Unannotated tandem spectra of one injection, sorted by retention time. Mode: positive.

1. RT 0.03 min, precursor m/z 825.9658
MZ                 RelativeIntensity
355.955            2
359.913            3
693.940            2
695.944            2
773.165            2
822.028            3
825.965            100

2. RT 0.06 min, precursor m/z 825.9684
MZ                 RelativeIntensity
263.905            2
266.878            3
358.913            2
695.938            3
822.024            3
823.006            4
825.965            100

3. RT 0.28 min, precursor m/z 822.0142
MZ                 RelativeIntensity
449.925            100
662.969            75
691.104            63
693.952            67
769.207            46

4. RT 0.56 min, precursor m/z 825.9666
MZ                 RelativeIntensity
469.921            1
471.918            2
675.947            2
690.988            1
693.944            3
822.027            2
822.981            1
823.021            2
825.965            100

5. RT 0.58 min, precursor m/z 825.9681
MZ                 RelativeIntensity
183.902            2
184.894            2
263.919            2
272.939            2
339.892            2
355.921            2
433.930            2
469.928            3
561.930            2
581.925            4
693.966            2
822.029            2
823.042            2
825.968            100

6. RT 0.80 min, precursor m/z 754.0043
MZ                 RelativeIntensity
95.028             8
487.923            7
563.960            6
579.948            9
614.592            6
655.961            5
711.957            100
712.964            17
713.956            26

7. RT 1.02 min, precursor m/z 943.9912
MZ                 RelativeIntensity
424.480            8
480.495            19
592.722            5
638.381            5
657.939            6
658.994            4
660.594            5
671.969            3
789.998            4
901.995            5
903.002            6
928.890            3
943.993            100

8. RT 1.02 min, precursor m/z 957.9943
MZ                 RelativeIntensity
613.689            5
766.516            9
813.014            15
820.656            4
831.678            12
833.617            4
839.959            6
866.617            7
869.974            4
884.446            8
889.942            8
902.006            10
921.978            7
957.993            100

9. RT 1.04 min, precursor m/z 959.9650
MZ                 RelativeIntensity
266.129            15
308.126            11
419.998            12
438.930            16
442.484            13
442.862            23
454.434            20
460.517            12
480.486            22
563.868            14
582.380            10
589.284            9
663.108            14
670.058            16
684.152            12
730.822            16
762.800            20
819.164            9
830.006            9
834.192            11
849.917            10
860.043            10
883.985            20
922.008            9
938.699            9
941.001            14
941.902            19
957.987            100

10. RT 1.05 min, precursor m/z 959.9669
MZ                 RelativeIntensity
257.097            10
284.099            8
347.997            9
426.478            12
433.487            9
521.451            11
528.002            7
548.117            5
598.105            9
608.005            11
626.890            9
643.000            5
643.995            6
663.850            4
683.008            5
697.059            5
699.002            8
703.474            8
787.452            6
797.760            5
843.729            5
852.712            8
863.740            6
927.951            6
937.964            6
957.419            7
957.989            100
958.378            9

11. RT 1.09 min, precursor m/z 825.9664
MZ                 RelativeIntensity
283.114            4
342.054            4
359.037            3
381.961            3
394.986            4
426.801            4
491.431            3
491.914            3
519.436            5
522.792            3
536.891            4
538.508            3
540.796            3
548.929            3
550.925            3
581.974            2
586.920            2
620.565            6
636.873            3
662.729            3
691.011            3
693.957            3
695.931            2
727.116            4
758.188            3
822.024            9
824.012            4
825.967            100

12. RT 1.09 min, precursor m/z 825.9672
MZ                 RelativeIntensity
244.116            4
249.155            6
287.004            3
358.882            3
426.027            3
447.105            3
449.923            3
466.971            2
476.937            2
522.493            4
531.462            4
537.087            5
561.950            4
563.927            2
581.935            2
605.007            3
652.101            2
655.971            2
670.002            2
674.971            2
693.948            3
703.916            4
711.999            2
734.067            3
822.023            6
822.085            4
823.007            2
825.967            100

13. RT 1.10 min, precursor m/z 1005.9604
MZ                 RelativeIntensity
261.147            15
283.133            14
345.148            8
352.882            9
418.967            9
429.438            10
447.996            13
455.095            8
480.494            15
598.156            9
647.828            9
658.911            8
664.929            17
669.008            12
676.180            8
676.665            10
708.915            11
712.915            10
716.661            9
747.100            8
787.703            10
788.438            21
803.410            14
921.992            19
944.003            35
945.003            14
990.060            10
1005.960           100

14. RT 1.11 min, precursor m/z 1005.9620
MZ                 RelativeIntensity
250.188            7
283.093            10
387.388            7
401.034            12
502.969            9
553.075            9
604.896            6
607.027            10
626.924            8
652.199            8
663.507            11
676.536            8
685.509            14
699.975            6
714.956            6
769.093            6
786.948            10
789.853            8
840.941            11
863.148            6
921.986            12
929.821            9
943.983            53
944.973            10
945.007            18
946.004            11
985.298            8
1005.965           100

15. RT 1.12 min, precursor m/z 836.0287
MZ                 RelativeIntensity
249.154            19
271.086            11
299.937            9
336.104            10
430.460            10
434.804            19
467.116            10
498.902            14
555.306            8
570.043            13
572.775            15
606.911            16
626.879            16
627.986            11
630.424            9
649.207            13
675.861            8
676.003            14
692.831            15
700.922            9
720.928            10
754.092            11
798.439            9
807.997            100
808.266            8
808.997            17
811.026            11
836.029            68

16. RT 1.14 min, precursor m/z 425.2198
MZ                 RelativeIntensity
197.174            5
199.050            11
217.114            4
249.158            100
250.163            17
251.155            4
263.108            3
302.161            3
319.113            3
321.137            4
339.217            4
347.004            4
350.222            3

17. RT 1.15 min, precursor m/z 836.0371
MZ                 RelativeIntensity
249.153            15
250.168            14
280.124            8
394.831            9
403.147            11
434.924            9
482.489            11
487.180            9
537.100            7
556.784            8
567.108            12
572.965            7
592.063            11
593.992            7
600.790            9
603.037            8
606.800            6
615.184            11
616.595            11
628.429            16
635.084            8
716.153            8
726.831            8
759.046            8
807.995            100
809.007            30
828.208            12
836.031            78

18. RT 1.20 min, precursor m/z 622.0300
MZ                 RelativeIntensity
208.966            13
242.028            14
249.156            21
281.868            7
281.956            9
283.099            12
304.021            18
311.004            23
345.072            11
346.095            15
353.055            10
354.934            10
371.117            19
388.830            9
426.130            8
455.967            8
469.258            8
481.169            10
506.852            9
535.085            8
541.018            14
542.543            15
545.069            9
551.101            7
559.259            15
620.245            5
622.032            100

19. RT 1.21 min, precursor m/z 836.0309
MZ                 RelativeIntensity
283.106            17
301.111            11
313.945            8
352.797            10
361.062            12
363.193            8
386.050            10
447.904            12
458.941            11
514.241            7
519.835            8
536.122            17
538.913            10
564.003            9
604.910            7
619.847            8
627.213            9
641.082            16
648.931            9
676.050            7
695.966            9
747.186            9
750.833            12
754.040            9
800.215            7
808.005            100
808.987            13
836.023            80

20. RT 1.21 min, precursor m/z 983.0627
MZ                 RelativeIntensity
284.109            8
323.110            12
359.037            8
480.102            9
546.021            9
570.076            11
571.932            10
573.056            8
580.644            12
600.043            9
622.006            9
667.981            8
674.003            9
701.398            8
703.552            13
720.727            10
728.141            12
748.967            8
766.048            10
809.046            8
881.989            10
922.001            100
922.308            10
923.000            21
923.936            10
943.986            11
944.983            13
977.497            9

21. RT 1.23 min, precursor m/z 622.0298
MZ                 RelativeIntensity
239.131            12
242.880            16
244.050            11
249.131            10
252.006            9
289.940            11
335.170            9
338.095            8
359.069            10
382.984            9
391.959            10
433.011            8
434.150            6
455.988            12
457.114            11
462.881            13
477.984            28
487.318            8
515.096            10
524.018            10
539.986            11
548.027            9
550.968            12
557.307            8
577.941            7
585.217            7
593.561            10
622.039            100

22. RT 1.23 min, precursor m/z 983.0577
MZ                 RelativeIntensity
291.154            9
374.127            15
446.022            13
450.975            8
462.140            8
498.463            14
526.133            14
526.504            9
531.867            13
534.023            10
588.515            13
597.069            10
611.092            16
663.969            10
665.876            11
679.198            12
707.988            9
732.380            17
769.803            9
792.030            8
833.973            11
882.724            10
912.851            10
922.008            100
922.340            9
923.010            25
943.992            22
944.044            14

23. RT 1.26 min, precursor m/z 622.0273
MZ                 RelativeIntensity
205.974            14
240.996            12
264.089            19
287.943            19
287.978            11
315.062            11
326.902            14
335.023            15
353.162            11
395.962            11
412.999            19
413.979            14
420.140            14
457.077            19
462.911            15
494.976            11
517.087            11
519.445            18
534.237            10
535.208            11
540.009            34
560.128            11
574.092            9
587.204            18
593.558            15
594.082            12
597.674            11
622.030            100

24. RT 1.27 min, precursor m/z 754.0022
MZ                 RelativeIntensity
249.161            9
292.739            8
355.909            13
359.041            7
382.014            7
385.952            8
401.974            9
419.993            7
425.980            13
451.908            6
457.065            10
485.153            6
538.949            6
554.180            7
579.960            13
581.926            9
589.077            10
593.986            7
690.884            7
708.005            9
709.006            7
711.690            7
711.954            100
712.958            23
713.955            41
718.097            7
739.082            7
751.946            7

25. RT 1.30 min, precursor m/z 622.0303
MZ                 RelativeIntensity
247.114            17
276.158            17
310.971            11
317.076            10
343.998            17
361.051            12
362.067            16
365.164            8
381.137            11
393.787            5
401.171            16
408.178            13
432.813            10
441.921            10
475.993            10
510.834            7
512.819            12
533.260            14
540.011            45
546.172            7
584.582            17
585.195            10
622.027            100

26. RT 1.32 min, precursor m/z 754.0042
MZ                 RelativeIntensity
220.117            11
248.020            7
249.157            8
283.099            7
319.112            7
335.096            7
356.993            8
359.334            8
376.961            8
437.508            12
444.520            10
449.942            7
459.053            10
467.139            10
470.931            7
480.477            9
529.418            7
571.676            6
585.519            11
629.260            6
649.041            6
652.946            6
699.295            6
711.959            100
712.086            7
712.970            16
713.960            38
714.979            7

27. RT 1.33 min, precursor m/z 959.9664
MZ                 RelativeIntensity
284.101            8
338.142            15
420.961            9
424.466            10
442.475            8
458.071            9
470.118            7
480.998            10
481.021            17
499.216            15
501.103            11
565.925            9
571.897            9
662.959            9
666.059            10
676.169            9
677.060            10
701.972            9
739.168            12
759.843            10
800.913            8
807.086            10
854.726            9
902.036            9
904.787            9
940.982            11
941.040            12
957.989            100

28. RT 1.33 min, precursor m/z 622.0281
MZ                 RelativeIntensity
211.120            14
249.165            10
258.937            17
274.934            8
284.923            11
295.109            8
297.096            18
318.988            12
333.065            13
359.098            13
377.152            16
378.119            11
424.999            10
440.971            6
454.490            13
486.109            4
487.833            13
522.230            7
558.144            5
566.242            10
586.165            16
591.217            13
593.626            21
622.028            100

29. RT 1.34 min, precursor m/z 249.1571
MZ                 RelativeIntensity
202.164            17
220.130            9
249.159            100

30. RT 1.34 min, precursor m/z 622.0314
MZ                 RelativeIntensity
208.948            11
248.992            13
249.165            8
290.087            11
300.797            10
301.147            12
309.210            8
340.072            16
353.047            16
363.088            15
364.995            15
374.914            9
403.043            9
405.058            12
410.970            8
423.157            8
443.050            8
443.204            8
453.124            10
505.985            17
513.837            14
529.060            9
539.999            23
541.005            12
551.098            9
558.023            11
581.070            8
622.031            100

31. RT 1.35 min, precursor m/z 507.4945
MZ                 RelativeIntensity
203.062            8
210.979            16
249.158            100
250.158            13
263.002            13
315.380            18
323.072            9
327.048            13
329.066            22
329.141            14
331.149            10
331.339            9
340.982            8
350.941            14
353.021            8
358.962            17
371.998            11
386.471            12
393.745            9
394.138            13
394.960            11
395.012            12
419.448            14
432.133            9
433.476            19
442.497            12
453.947            9
496.255            12

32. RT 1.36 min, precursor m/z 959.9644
MZ                 RelativeIntensity
249.199            18
263.044            19
283.105            19
318.023            14
432.070            16
443.012            15
457.971            14
462.938            12
484.082            13
484.977            19
498.484            11
507.496            25
602.045            10
607.977            14
609.100            11
624.480            14
655.915            19
679.221            12
686.946            11
692.529            10
742.946            16
756.897            12
831.398            11
832.790            12
845.769            13
891.690            14
922.014            11
957.994            100

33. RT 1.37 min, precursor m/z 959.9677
MZ                 RelativeIntensity
249.157            11
283.118            12
286.981            8
351.024            10
405.447            8
429.890            8
436.994            10
444.744            9
462.492            11
470.550            8
476.017            13
480.482            10
480.506            9
481.004            12
491.971            7
520.878            13
588.990            9
613.078            10
615.207            9
629.219            10
827.344            8
841.721            16
851.952            8
902.106            8
904.758            12
933.820            8
949.975            9
957.989            100

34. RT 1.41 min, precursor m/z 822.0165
MZ                 RelativeIntensity
226.136            14
249.154            10
261.124            13
283.093            23
317.021            17
322.211            11
335.096            9
338.090            9
396.031            12
417.062            10
420.102            10
442.841            12
450.131            21
469.909            13
479.125            10
482.897            12
493.581            14
527.055            15
539.064            10
540.748            12
543.870            9
557.160            19
563.079            12
571.049            9
588.959            11
652.501            14
794.870            11
822.011            100

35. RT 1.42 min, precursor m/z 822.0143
MZ                 RelativeIntensity
283.110            9
422.072            9
428.982            16
446.862            10
449.079            8
450.964            11
454.082            10
455.191            7
493.962            8
498.897            8
500.038            10
503.874            9
539.008            12
540.074            10
549.520            13
551.936            11
556.998            7
557.882            9
603.948            9
606.051            6
618.936            6
625.083            9
641.112            16
652.797            7
716.517            7
771.283            6
820.348            7
822.017            100

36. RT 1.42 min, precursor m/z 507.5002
MZ                 RelativeIntensity
212.089            7
244.124            6
245.078            8
249.157            100
280.940            8
281.145            10
283.140            11
300.133            7
304.910            7
317.082            7
325.874            5
336.094            7
342.149            9
375.008            8
379.003            5
381.024            8
387.929            6
389.074            12
410.012            7
424.469            10
424.983            9
433.479            8
437.026            6
465.238            5
480.464            8
486.079            7
498.491            10
505.306            7

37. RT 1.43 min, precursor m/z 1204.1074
MZ                 RelativeIntensity
250.158            7
251.091            5
283.105            100
284.110            10
301.115            5
316.101            7
483.803            4
526.079            5
562.970            6
642.983            8
753.036            5
760.959            4
776.863            5
804.090            4
825.969            6
849.520            7
918.479            5
918.851            5
929.018            5
934.296            5
943.986            98
945.006            19
993.773            5
1018.357           5
1021.782           9
1031.921           5
1132.861           5
1192.020           8

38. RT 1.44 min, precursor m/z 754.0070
MZ                 RelativeIntensity
283.106            8
330.968            5
337.001            8
399.086            7
407.130            7
408.047            5
416.078            7
487.064            8
487.972            5
498.905            8
499.866            6
507.843            5
514.000            6
540.395            6
564.913            8
579.932            8
583.936            5
597.012            6
608.920            6
616.972            7
707.994            6
708.381            5
711.955            100
712.962            17
713.262            7
713.398            8
713.958            33
716.072            8

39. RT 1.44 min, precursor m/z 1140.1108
MZ                 RelativeIntensity
217.097            26
218.988            15
233.075            22
254.927            10
283.098            32
325.225            15
349.100            19
449.502            15
570.981            14
573.575            16
605.058            13
646.942            11
677.932            13
693.371            17
712.881            13
728.173            12
733.867            10
752.677            12
800.763            12
808.414            14
813.429            15
864.572            11
921.987            32
943.989            100
944.995            25
978.010            12
996.059            11
1023.999           13

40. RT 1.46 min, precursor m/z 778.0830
MZ                 RelativeIntensity
250.115            10
265.992            17
317.096            17
327.056            13
381.956            8
383.018            12
450.171            15
454.022            20
469.466            13
480.888            9
480.946            18
488.513            12
516.978            11
517.015            10
517.080            14
527.918            12
541.956            22
545.024            15
568.493            18
577.060            14
584.696            8
611.963            16
675.203            10
693.980            100
694.067            13
694.998            17
702.672            11
761.810            10

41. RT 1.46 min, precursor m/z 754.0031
MZ                 RelativeIntensity
274.005            7
292.180            8
312.121            6
324.956            6
326.839            9
352.923            7
354.961            6
388.134            5
396.028            5
399.773            6
405.059            7
443.049            5
445.054            5
492.470            9
543.055            6
557.214            8
578.526            8
578.964            8
580.934            6
619.161            6
635.963            7
640.915            5
645.445            6
675.993            9
711.956            100
712.051            6
712.956            22
713.960            36

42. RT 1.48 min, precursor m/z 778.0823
MZ                 RelativeIntensity
283.104            17
340.218            13
349.106            20
395.000            12
428.032            11
441.874            5
452.127            18
458.967            7
489.952            20
513.986            12
531.156            14
531.772            16
535.065            18
547.886            12
561.603            13
584.032            10
599.003            8
602.023            12
622.783            8
652.866            7
675.854            10
677.031            6
679.968            14
694.007            100
694.978            8
719.120            6
731.211            8
745.444            12

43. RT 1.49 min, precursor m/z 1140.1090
MZ                 RelativeIntensity
217.095            10
218.099            5
237.119            6
245.088            8
367.326            9
477.490            9
552.168            8
607.799            5
636.957            7
663.911            6
702.879            6
756.857            7
771.864            6
819.468            9
824.798            9
872.963            5
922.013            19
923.007            7
930.642            5
934.764            6
939.111            5
943.996            100
944.156            5
944.431            7
944.976            16
977.988            5
1035.990           5
1079.977           8

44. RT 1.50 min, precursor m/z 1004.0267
MZ                 RelativeIntensity
284.116            8
339.002            10
394.954            12
437.924            8
439.984            8
489.483            13
500.654            15
527.760            7
542.513            8
548.945            8
562.927            7
580.745            10
592.104            7
628.810            12
637.827            8
638.096            10
653.885            7
704.261            9
732.777            12
743.795            7
780.374            14
828.374            7
864.953            7
866.057            11
921.999            8
922.044            18
943.987            100
945.024            13

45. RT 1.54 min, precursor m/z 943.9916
MZ                 RelativeIntensity
278.989            3
283.108            4
339.994            5
391.017            4
395.473            5
424.017            4
424.472            12
429.841            3
442.491            3
442.992            3
555.955            4
584.068            3
594.478            4
595.679            4
615.079            3
620.415            4
622.964            3
626.035            3
636.003            3
659.028            3
682.870            4
779.360            4
901.997            10
902.051            3
902.994            4
903.034            4
941.979            5
943.991            100

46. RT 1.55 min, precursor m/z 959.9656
MZ                 RelativeIntensity
219.111            14
251.080            10
283.104            7
352.991            8
388.721            8
454.464            9
489.491            8
515.216            5
537.056            7
560.404            10
570.079            7
579.096            6
604.778            6
620.568            10
630.776            10
649.956            10
664.112            9
668.303            6
724.975            6
769.960            6
783.387            9
793.779            10
798.968            5
902.001            5
920.580            5
939.526            7
957.141            6
957.994            100

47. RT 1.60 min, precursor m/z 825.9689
MZ                 RelativeIntensity
171.075            3
269.085            2
283.118            3
285.111            3
300.087            2
301.891            2
336.925            2
341.071            2
348.415            2
394.809            2
401.156            3
440.875            2
443.033            2
468.944            3
503.150            2
555.996            2
565.923            2
569.478            2
573.940            2
593.126            2
593.215            2
605.944            2
611.061            2
640.143            3
665.786            3
822.018            4
823.009            3
825.966            100

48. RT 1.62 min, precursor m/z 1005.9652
MZ                 RelativeIntensity
219.109            11
265.112            12
283.113            12
351.374            11
402.679            9
410.997            16
412.401            9
418.335            14
451.314            17
455.044            13
489.482            14
529.002            11
547.512            13
581.333            11
582.542            14
602.913            15
606.885            11
616.021            12
670.227            11
690.852            9
724.991            14
858.824            17
901.974            12
921.993            20
923.046            14
943.992            99
944.995            13
1005.964           100

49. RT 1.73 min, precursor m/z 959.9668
MZ                 RelativeIntensity
185.040            7
250.117            7
413.668            9
420.973            6
424.483            8
429.091            6
465.874            6
479.838            7
480.488            13
488.924            7
490.880            6
492.985            7
507.489            7
542.721            6
615.781            6
647.103            8
648.215            6
663.133            9
665.871            9
665.950            10
738.846            9
771.099            7
781.650            9
789.989            6
825.963            10
829.407            8
902.041            6
957.995            100

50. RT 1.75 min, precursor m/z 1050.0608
MZ                 RelativeIntensity
420.837            13
497.013            16
540.445            13
547.501            22
569.085            12
574.803            9
656.141            12
659.363            13
777.639            17
782.053            10
783.019            11
790.410            13
803.769            15
812.506            10
812.669            10
881.975            12
883.147            13
894.927            15
918.773            13
922.005            100
923.011            34
944.000            22
1005.956           26
1024.039           10
1029.940           10
1046.434           13
1047.901           13
1048.004           12

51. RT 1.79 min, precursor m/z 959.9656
MZ                 RelativeIntensity
291.151            11
354.194            8
505.104            6
573.221            8
617.002            8
622.445            8
625.338            7
635.734            7
653.912            6
658.018            7
687.982            6
693.563            6
753.842            7
757.145            8
783.972            5
798.057            6
812.171            5
819.019            6
836.351            5
874.815            5
887.993            5
901.261            7
902.015            5
902.861            6
922.021            9
957.991            100
958.128            7
959.976            6

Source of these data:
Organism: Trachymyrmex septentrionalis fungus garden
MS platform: maXis
Material: fungus garden
Method: C18 reversed phase, ESI, maXis Q-TOF
Extract: dichloromethane/methanol
Dataset: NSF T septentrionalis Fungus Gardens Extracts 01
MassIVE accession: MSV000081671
